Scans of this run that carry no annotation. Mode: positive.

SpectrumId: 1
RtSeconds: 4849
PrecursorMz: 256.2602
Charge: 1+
peakList:
  167.9548: 865
  196.1362: 3330
  197.0602: 1400
  210.1004: 910
  211.0334: 1047
  213.0968: 890
  214.1580: 1787
  220.2463: 2786
  238.2314: 10000
  239.1751: 4241

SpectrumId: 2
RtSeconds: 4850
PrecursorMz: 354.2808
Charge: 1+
peakList:
  103.0337: 10000
  118.1257: 648
  175.0846: 6709
  294.1359: 1169
  295.0949: 629
  296.2824: 478
  318.3356: 283
  319.3523: 554
  336.2204: 3091
  337.2428: 5337

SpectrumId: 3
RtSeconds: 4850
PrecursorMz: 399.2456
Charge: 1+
peakList:
  98.9829: 1190
  101.0947: 1534
  111.0425: 1821
  129.0528: 1279
  143.0084: 1906
  199.0700: 10000
  299.1577: 1467
  312.8817: 1068
  314.8965: 4128
  315.8981: 3127

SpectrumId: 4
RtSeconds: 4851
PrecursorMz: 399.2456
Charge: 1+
peakList:
  199.1360: 1312
  255.1521: 853
  273.2389: 291
  299.1207: 10000
  325.2098: 192
  339.1265: 474
  341.1079: 228
  343.1582: 205
  353.3794: 306
  381.2815: 1630

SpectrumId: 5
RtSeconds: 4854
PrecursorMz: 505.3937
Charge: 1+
peakList:
  417.1805: 1144
  429.3247: 809
  431.4339: 708
  445.1180: 3882
  446.2222: 1059
  447.1272: 2079
  464.1000: 1422
  487.4080: 10000
  488.3865: 3831
  496.8975: 2739

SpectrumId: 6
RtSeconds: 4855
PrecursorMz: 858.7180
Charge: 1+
peakList:
  184.0293: 10000
  185.0582: 1142
  186.0327: 392
  474.4873: 321
  541.6426: 357
  675.6798: 417
  756.6467: 404
  798.4178: 695
  799.1794: 399
  841.0328: 3455

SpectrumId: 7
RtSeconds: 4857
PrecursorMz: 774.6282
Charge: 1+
peakList:
  184.0892: 10000
  582.3187: 315
  626.6658: 468
  714.1624: 428
  714.9706: 759
  728.6562: 556
  731.6362: 1248
  742.3733: 618
  756.5924: 1384
  757.5297: 1852

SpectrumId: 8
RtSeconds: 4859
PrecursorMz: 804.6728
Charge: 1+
peakList:
  184.0314: 10000
  185.0268: 684
  591.4898: 1849
  663.6848: 988
  743.2395: 840
  744.3868: 779
  760.7886: 692
  786.7760: 2203
  787.7128: 1899
  798.4607: 712

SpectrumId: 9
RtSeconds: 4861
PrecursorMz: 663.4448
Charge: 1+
peakList:
  439.1971: 1239
  495.2589: 10000
  551.3201: 6543
  607.3818: 1729
  663.4471: 199

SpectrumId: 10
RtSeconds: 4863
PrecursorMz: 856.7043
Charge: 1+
peakList:
  183.9598: 10000
  184.7927: 253
  204.9781: 174
  588.4001: 369
  592.6523: 173
  600.6228: 253
  796.7593: 624
  797.7162: 194
  838.6716: 762
  839.5262: 619

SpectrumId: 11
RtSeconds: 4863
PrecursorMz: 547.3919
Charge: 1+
peakList:
  109.1000: 316
  133.0841: 1029
  179.0237: 255
  193.0102: 1586
  224.9757: 274
  248.2057: 252
  263.0145: 928
  292.2317: 455
  305.1339: 10000
  467.2128: 362

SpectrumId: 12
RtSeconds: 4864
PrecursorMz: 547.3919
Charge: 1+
peakList:
  305.1038: 10000
  323.1876: 2583
  417.3676: 762
  435.2676: 6416
  487.1163: 1313
  488.1295: 425
  489.2398: 847
  528.8129: 508
  529.5140: 1797
  530.4072: 3940

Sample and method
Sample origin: Homo sapiens
MS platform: LTQ Orbitrap Velos
This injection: treatment: pandemic H1N1 influenza virus (Cal04); strain: Calu-3; time: 0 h; material: cultured lung cells, lipid extract; extract: MPLEx chloroform/methanol, organic phase (lipids); method: lipidomics LC-MS/MS, positive mode, C18 column, LTQ Orbitrap Velos
Study: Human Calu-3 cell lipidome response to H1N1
